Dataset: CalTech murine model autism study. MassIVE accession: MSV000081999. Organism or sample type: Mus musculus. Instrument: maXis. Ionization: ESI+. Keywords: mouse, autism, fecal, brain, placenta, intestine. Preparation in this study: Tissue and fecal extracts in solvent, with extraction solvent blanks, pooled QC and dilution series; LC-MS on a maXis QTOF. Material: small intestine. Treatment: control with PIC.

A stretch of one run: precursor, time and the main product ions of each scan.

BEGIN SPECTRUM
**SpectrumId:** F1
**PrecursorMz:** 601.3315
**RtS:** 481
mass	Abund
97.100	5.77
104.110	3.67
127.039	3.94
155.010	5.08
173.026	4.20
184.074	20.30
285.281	3.15
335.076	9.71
341.187	5.08
341.305	100.00
342.310	21.61
343.315	5.86
421.276	4.29
429.319	5.08
478.224	3.59
550.799	3.15
564.264	8.05
564.311	3.50
565.310	9.97
566.299	3.32
567.312	3.24
582.333	3.94
583.221	3.15
583.323	20.56
584.330	5.34
598.301	3.32
598.387	6.12
599.391	5.77
END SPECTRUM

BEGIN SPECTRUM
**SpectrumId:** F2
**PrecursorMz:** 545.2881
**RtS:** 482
mass	Abund
86.098	6.65
88.038	12.61
106.050	18.01
146.983	22.57
154.939	13.57
184.070	16.63
195.003	9.28
207.997	16.06
210.969	19.53
228.979	7.06
246.985	7.06
247.208	9.00
341.304	100.00
342.309	16.63
461.262	52.93
477.230	45.02
478.229	12.88
487.273	6.79
492.765	13.85
495.242	21.74
501.760	7.06
525.371	8.86
526.321	18.84
527.317	12.05
529.391	7.48
535.246	7.20
542.450	8.31
545.292	36.84
END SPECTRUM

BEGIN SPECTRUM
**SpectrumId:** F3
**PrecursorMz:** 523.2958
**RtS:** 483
mass	Abund
88.039	12.92
97.102	1.03
98.984	3.18
106.049	12.92
125.000	1.01
155.011	10.05
173.021	6.90
184.074	21.31
186.019	1.50
242.044	1.01
260.053	2.98
267.270	1.77
308.295	1.77
341.306	100.00
342.309	16.42
354.301	9.08
421.273	15.21
422.278	2.40
477.230	1.54
495.240	1.38
508.305	15.71
509.307	1.99
523.293	2.43
END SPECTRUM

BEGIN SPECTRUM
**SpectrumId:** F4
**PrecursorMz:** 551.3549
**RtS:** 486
mass	Abund
115.962	1.09
120.968	1.11
184.077	0.66
186.088	1.11
208.002	1.47
227.125	0.76
275.028	0.74
287.151	0.76
303.140	1.03
341.314	1.39
342.306	1.33
367.324	1.67
425.222	0.82
443.255	1.25
461.263	6.45
462.276	1.75
465.245	1.67
486.017	0.72
502.738	0.66
524.231	0.78
531.378	0.68
536.984	0.84
537.496	0.86
548.296	13.39
548.380	1.19
548.411	1.49
549.298	3.90
551.355	100.00
END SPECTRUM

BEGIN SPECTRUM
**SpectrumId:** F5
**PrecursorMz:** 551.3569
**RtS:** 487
mass	Abund
115.965	1.73
127.039	1.34
128.096	1.09
133.974	1.51
171.096	1.13
184.085	1.13
207.997	2.15
249.211	1.20
308.669	1.16
315.813	1.13
341.270	1.23
341.309	4.23
381.313	1.37
425.214	2.46
443.258	2.01
461.262	9.93
462.270	4.15
465.236	1.23
480.979	1.51
488.214	1.62
526.985	1.41
527.995	2.18
529.486	1.94
537.013	1.37
548.298	16.13
548.405	1.41
549.303	3.91
551.356	100.00
END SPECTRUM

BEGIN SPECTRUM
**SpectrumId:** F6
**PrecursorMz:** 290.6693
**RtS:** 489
mass	Abund
79.056	19.32
97.099	21.59
104.116	44.31
111.116	31.81
112.121	34.08
118.925	37.50
124.990	15.91
135.119	28.42
136.929	30.69
154.941	23.86
184.075	100.00
199.978	22.73
207.904	23.86
214.933	44.31
224.891	18.18
240.960	15.91
246.984	12.50
255.004	42.04
258.030	26.15
273.004	36.35
282.165	36.35
285.998	25.00
289.120	21.59
END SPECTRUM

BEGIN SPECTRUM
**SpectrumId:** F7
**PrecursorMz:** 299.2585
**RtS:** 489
mass	Abund
95.084	22.03
104.113	22.03
109.105	15.26
112.989	29.37
123.117	43.51
125.000	30.52
149.013	18.08
149.134	20.34
166.063	20.34
180.953	16.94
183.794	24.85
184.072	33.89
190.966	35.60
198.967	14.69
218.002	16.38
221.202	15.26
230.987	15.26
257.245	16.38
263.214	16.38
267.264	22.03
279.145	18.08
279.238	29.37
281.255	30.52
281.881	28.25
291.172	18.08
293.277	15.82
296.053	32.76
299.257	100.00
END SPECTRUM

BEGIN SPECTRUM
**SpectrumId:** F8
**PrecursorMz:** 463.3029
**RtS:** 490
mass	Abund
85.102	2.77
125.019	2.10
140.068	1.93
149.121	2.52
151.147	2.18
154.992	1.93
161.097	2.94
183.042	10.08
184.075	2.18
211.102	2.18
240.949	3.70
246.992	2.27
249.039	2.60
263.222	2.27
274.139	2.77
286.898	2.44
327.684	2.35
337.275	10.16
338.270	6.63
350.114	2.52
377.192	4.70
399.822	2.02
426.229	1.93
432.789	3.53
443.319	2.27
445.265	4.45
460.679	2.60
463.304	100.00
END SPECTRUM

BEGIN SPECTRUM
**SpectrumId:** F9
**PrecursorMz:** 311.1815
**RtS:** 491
mass	Abund
77.003	27.05
81.073	44.26
86.098	38.53
95.084	58.20
104.107	55.76
158.026	25.42
184.074	77.88
188.933	36.06
199.929	35.25
223.999	40.16
240.079	26.22
252.960	31.15
256.017	48.36
259.012	27.05
267.268	29.52
267.285	28.69
270.009	26.22
272.014	40.16
274.011	76.22
282.167	51.66
291.164	65.58
296.054	23.77
299.678	25.42
307.173	28.69
307.663	100.00
308.167	27.05
309.271	29.52
309.666	28.69
END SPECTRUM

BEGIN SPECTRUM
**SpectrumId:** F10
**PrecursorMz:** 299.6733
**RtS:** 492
mass	Abund
98.103	20.29
104.107	43.48
112.991	15.94
115.077	21.74
124.999	14.49
136.935	54.35
139.152	20.29
162.947	31.15
163.923	24.63
165.131	22.46
172.955	14.49
180.957	21.02
184.051	14.49
184.072	35.50
190.959	16.66
213.929	16.66
228.979	26.81
253.051	21.02
257.249	27.54
267.278	18.12
281.249	31.88
282.115	18.12
283.274	26.81
290.848	29.71
291.175	100.00
296.122	21.02
298.066	23.19
299.674	82.62
END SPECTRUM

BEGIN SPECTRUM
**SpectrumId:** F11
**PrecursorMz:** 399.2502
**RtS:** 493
mass	Abund
85.102	2.00
120.088	1.87
121.090	1.73
123.119	1.87
129.090	3.94
157.009	1.87
157.995	1.67
171.095	1.67
174.988	1.73
184.982	1.87
196.112	1.93
208.107	5.14
251.068	2.00
269.230	2.80
271.149	3.74
319.199	2.13
331.223	3.54
339.215	2.47
342.176	1.80
361.276	1.73
371.776	2.33
372.233	2.67
373.192	1.93
383.260	2.13
397.084	1.67
397.197	2.74
397.250	3.20
399.253	100.00
END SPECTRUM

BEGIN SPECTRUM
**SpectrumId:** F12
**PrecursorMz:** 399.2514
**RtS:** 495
mass	Abund
89.058	6.40
119.083	5.43
129.091	5.62
130.096	7.17
135.078	5.43
136.085	5.62
137.132	4.85
151.075	4.65
199.113	5.43
222.768	6.98
256.013	5.23
268.777	7.75
271.150	5.62
283.257	4.46
296.242	6.01
299.298	5.43
335.193	10.27
337.156	6.98
339.171	4.65
339.227	4.46
340.210	4.46
357.237	4.46
363.155	5.81
377.696	6.20
393.216	6.20
393.274	6.40
397.386	6.40
399.251	100.00
END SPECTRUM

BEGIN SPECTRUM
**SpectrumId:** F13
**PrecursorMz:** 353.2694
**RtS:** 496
mass	Abund
93.072	12.62
95.085	8.25
107.082	9.55
109.100	11.81
121.101	12.78
123.119	7.28
135.118	9.22
145.104	7.28
147.116	8.74
149.133	6.96
150.148	7.93
159.118	7.45
163.147	11.49
165.127	8.42
171.141	6.96
175.150	8.42
177.129	7.12
184.076	39.97
201.162	6.63
233.228	9.06
243.207	18.93
261.222	78.81
262.227	26.37
264.271	12.78
335.261	12.62
343.287	6.79
343.792	8.58
353.270	100.00
END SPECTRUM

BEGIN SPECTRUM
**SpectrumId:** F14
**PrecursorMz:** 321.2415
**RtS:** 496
mass	Abund
89.047	8.49
109.100	4.48
116.973	5.66
118.924	8.49
154.942	5.66
175.114	5.19
177.005	5.19
187.931	4.01
224.173	5.90
233.195	4.95
234.199	5.43
237.092	4.95
240.952	6.37
249.174	8.25
250.957	5.19
260.101	7.78
266.261	7.78
274.064	6.13
285.222	4.48
291.702	7.31
294.906	4.48
299.138	6.84
299.690	11.08
308.028	4.01
311.683	6.37
319.128	6.84
319.217	9.44
321.243	100.00
END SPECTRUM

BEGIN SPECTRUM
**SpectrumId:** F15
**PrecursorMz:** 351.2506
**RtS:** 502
mass	Abund
86.104	5.65
98.094	4.67
166.168	6.14
184.074	44.21
189.037	4.42
195.074	7.12
201.050	6.39
207.937	4.91
237.001	4.67
246.846	5.40
256.255	8.11
264.267	24.08
275.872	6.88
294.091	7.37
302.896	5.65
312.197	7.12
314.183	5.90
315.159	9.83
329.007	4.91
331.308	4.67
332.161	5.65
333.234	5.90
333.300	5.16
343.793	5.16
347.046	5.90
349.066	6.88
349.181	56.74
351.252	100.00
END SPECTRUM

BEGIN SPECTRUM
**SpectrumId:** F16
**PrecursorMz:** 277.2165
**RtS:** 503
mass	Abund
75.024	4.97
81.072	8.35
94.076	5.96
105.069	5.96
107.087	12.32
121.103	13.92
135.118	20.28
149.132	18.69
163.150	8.15
175.111	7.75
175.151	9.34
177.126	5.37
181.132	5.37
185.143	5.57
200.150	5.76
203.149	6.36
220.908	6.16
221.109	8.35
222.888	6.16
230.149	9.34
243.093	8.95
245.114	6.36
257.119	5.57
259.204	5.17
265.104	5.76
265.913	5.76
275.144	5.37
277.219	100.00
END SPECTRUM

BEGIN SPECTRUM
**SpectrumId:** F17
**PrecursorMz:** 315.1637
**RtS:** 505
mass	Abund
97.967	7.26
118.995	10.23
119.017	6.27
135.119	9.90
140.919	7.59
149.060	7.59
159.034	10.89
167.107	8.25
177.063	7.26
189.064	7.26
207.136	8.25
215.057	7.26
216.080	6.93
252.893	10.23
253.217	6.60
257.018	9.57
260.936	9.90
269.125	6.93
274.168	13.20
276.181	7.92
279.063	7.92
282.110	8.25
294.970	6.60
298.347	10.89
299.264	11.22
303.676	8.58
313.272	9.24
315.163	100.00
END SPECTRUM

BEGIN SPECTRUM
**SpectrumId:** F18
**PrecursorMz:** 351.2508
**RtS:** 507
mass	Abund
84.961	1.79
90.974	2.05
125.002	2.12
148.857	2.12
183.217	1.85
184.074	22.39
185.076	1.79
202.958	1.99
231.144	2.05
235.220	2.45
239.236	2.78
240.105	2.78
250.090	1.99
264.269	18.21
265.266	6.23
292.062	1.85
308.254	2.12
312.190	1.92
315.171	1.99
315.948	2.12
317.907	2.52
343.288	4.04
343.790	5.03
348.745	1.92
349.180	10.20
349.243	3.38
349.737	1.85
351.251	100.00
END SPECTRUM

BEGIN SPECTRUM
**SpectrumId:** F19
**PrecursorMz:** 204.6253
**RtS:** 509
mass	Abund
83.081	9.90
95.086	10.91
100.990	5.33
106.992	5.33
107.087	8.37
109.102	13.45
111.083	9.14
116.984	6.09
123.114	7.36
125.129	4.06
131.001	46.70
134.966	5.33
148.991	10.15
149.012	35.79
149.135	4.82
162.910	5.08
167.023	56.35
168.017	5.58
172.023	6.85
176.082	5.84
177.144	4.82
185.035	3.81
192.973	6.60
193.052	10.15
193.116	100.00
194.119	5.84
195.113	6.60
202.124	40.36
END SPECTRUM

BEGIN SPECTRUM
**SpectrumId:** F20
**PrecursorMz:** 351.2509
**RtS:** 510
mass	Abund
79.056	1.26
100.071	1.19
117.064	0.93
125.063	1.04
145.092	1.07
184.072	9.31
185.050	1.00
185.070	1.26
197.170	1.26
215.134	0.96
218.972	1.37
221.043	1.19
223.090	1.56
249.930	0.96
252.935	1.41
263.136	1.22
264.264	7.45
265.268	2.97
309.204	1.30
333.199	1.41
334.306	1.04
343.284	4.12
343.783	2.00
344.290	1.48
348.723	1.19
349.193	2.11
349.245	11.68
351.250	100.00
END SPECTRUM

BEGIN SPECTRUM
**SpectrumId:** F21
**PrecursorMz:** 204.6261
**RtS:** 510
mass	Abund
81.067	2.89
93.071	3.37
97.097	3.53
107.084	3.05
131.004	12.68
137.009	5.14
149.011	35.64
153.005	3.53
153.124	4.33
167.022	25.20
170.028	2.09
185.029	8.35
189.062	2.73
193.117	100.00
198.965	3.05
202.126	12.36
END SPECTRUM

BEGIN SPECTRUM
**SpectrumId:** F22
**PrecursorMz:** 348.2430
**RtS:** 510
mass	Abund
83.084	8.63
89.047	5.70
95.084	4.56
99.020	8.31
112.033	10.42
143.113	5.54
159.158	4.07
193.118	5.70
223.045	7.00
230.082	5.37
230.132	9.61
237.226	16.61
250.054	4.56
264.279	5.54
279.093	5.54
287.154	7.65
291.200	6.03
293.201	6.03
301.255	6.84
311.189	28.98
311.253	6.03
319.156	5.05
324.147	4.24
326.042	4.89
329.199	14.33
329.268	8.96
330.193	4.89
348.242	100.00
END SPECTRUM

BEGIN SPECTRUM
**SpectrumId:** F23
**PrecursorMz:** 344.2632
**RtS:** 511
mass	Abund
87.023	16.59
106.083	8.91
109.103	11.39
123.116	5.94
137.131	5.44
142.128	7.92
146.995	5.94
149.006	8.91
181.163	6.19
184.071	34.16
185.009	6.19
191.989	5.69
211.164	6.93
213.982	6.93
221.931	7.43
238.269	7.92
240.229	8.91
240.269	16.59
242.202	8.17
256.273	6.43
257.184	6.19
277.077	6.68
298.261	17.08
315.263	11.39
323.972	6.43
340.024	5.69
342.175	6.93
344.263	100.00
END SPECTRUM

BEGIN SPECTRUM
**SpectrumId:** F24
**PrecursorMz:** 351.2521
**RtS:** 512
mass	Abund
81.068	8.51
90.056	26.95
111.116	10.64
123.119	9.58
133.104	13.48
137.131	10.99
138.054	8.51
153.064	10.99
176.996	10.64
180.123	8.15
184.075	90.09
198.225	10.99
207.195	9.58
224.133	9.58
250.939	9.93
264.268	58.15
265.278	18.80
270.085	11.70
276.959	8.51
309.142	14.54
312.129	9.93
327.180	8.51
333.180	8.51
333.231	9.58
338.821	8.51
343.289	28.37
343.740	9.58
351.247	100.00
END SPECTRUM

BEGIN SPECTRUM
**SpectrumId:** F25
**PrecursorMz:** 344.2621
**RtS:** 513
mass	Abund
81.070	35.16
85.103	8.59
88.040	8.98
109.099	9.77
115.973	13.67
116.073	9.38
147.020	13.28
156.890	10.16
183.013	12.50
184.074	25.78
186.222	14.84
214.123	11.72
215.017	14.45
237.215	13.28
239.004	12.50
240.232	12.89
240.268	32.03
241.269	16.41
242.904	9.77
245.078	9.77
256.210	14.45
256.267	9.38
273.249	10.94
292.966	11.72
298.247	17.58
327.229	10.55
342.249	12.89
344.266	100.00
END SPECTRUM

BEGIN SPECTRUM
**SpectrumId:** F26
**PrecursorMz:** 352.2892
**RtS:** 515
mass	Abund
87.099	6.10
90.059	19.82
96.090	5.01
121.096	4.79
121.934	6.54
124.998	23.10
184.073	89.11
185.078	7.41
192.904	5.23
211.062	7.19
239.237	10.24
245.227	8.50
264.267	100.00
265.270	20.48
276.986	6.10
305.125	7.84
309.138	10.46
309.167	5.01
327.187	5.45
328.189	5.23
331.304	5.23
333.303	5.45
340.698	7.84
343.290	13.29
343.709	5.45
343.785	8.93
350.275	5.45
352.286	17.86
END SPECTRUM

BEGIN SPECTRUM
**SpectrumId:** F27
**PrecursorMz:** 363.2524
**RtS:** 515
mass	Abund
120.088	3.96
149.020	13.12
149.086	9.90
178.073	3.96
186.948	4.70
223.083	4.46
301.131	3.96
306.092	7.67
308.252	5.20
322.123	6.93
322.293	6.43
323.270	5.94
343.158	6.19
347.317	4.21
357.286	4.95
361.202	4.70
361.238	8.42
361.274	6.43
361.315	6.19
363.254	100.00
END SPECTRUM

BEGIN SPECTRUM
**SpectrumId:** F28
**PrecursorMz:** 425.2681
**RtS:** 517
mass	Abund
83.089	2.15
85.027	14.11
113.001	4.04
116.070	2.15
132.992	2.39
141.019	2.31
169.025	5.94
169.046	2.15
174.125	1.98
184.075	2.39
195.957	3.13
211.037	2.15
237.940	2.06
284.687	3.80
313.274	3.88
317.006	2.06
345.242	2.31
361.311	2.31
362.831	2.15
363.868	2.89
366.261	2.89
369.305	6.02
373.700	3.71
399.790	4.37
406.314	2.23
423.199	3.22
423.763	2.06
425.264	100.00
END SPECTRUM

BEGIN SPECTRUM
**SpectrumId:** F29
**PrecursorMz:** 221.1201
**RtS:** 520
mass	Abund
79.051	6.95
81.069	12.50
93.068	6.25
107.086	6.48
109.103	6.02
111.115	7.18
117.075	9.26
118.072	5.09
119.089	5.55
131.087	3.70
132.084	5.09
144.041	8.10
148.111	4.40
148.995	6.25
149.013	35.89
153.021	5.33
155.980	8.33
158.105	5.55
167.021	12.73
168.032	6.71
175.077	6.71
180.011	3.24
184.105	7.87
189.040	3.01
191.151	4.17
213.030	4.63
213.147	4.40
221.119	100.00
END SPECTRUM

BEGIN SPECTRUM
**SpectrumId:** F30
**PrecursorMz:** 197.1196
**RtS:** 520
mass	Abund
81.074	18.21
83.048	13.01
83.080	7.43
93.070	8.55
96.086	8.92
97.064	13.76
98.970	6.69
100.988	8.92
106.077	11.52
109.100	17.10
121.103	11.90
122.991	10.03
123.115	18.96
126.976	8.18
131.004	56.49
135.119	8.18
149.014	46.09
155.948	8.92
161.129	11.15
162.139	7.43
166.039	10.41
167.022	100.00
168.021	8.55
175.157	18.96
177.163	10.78
184.005	8.55
191.987	7.81
197.119	61.72
END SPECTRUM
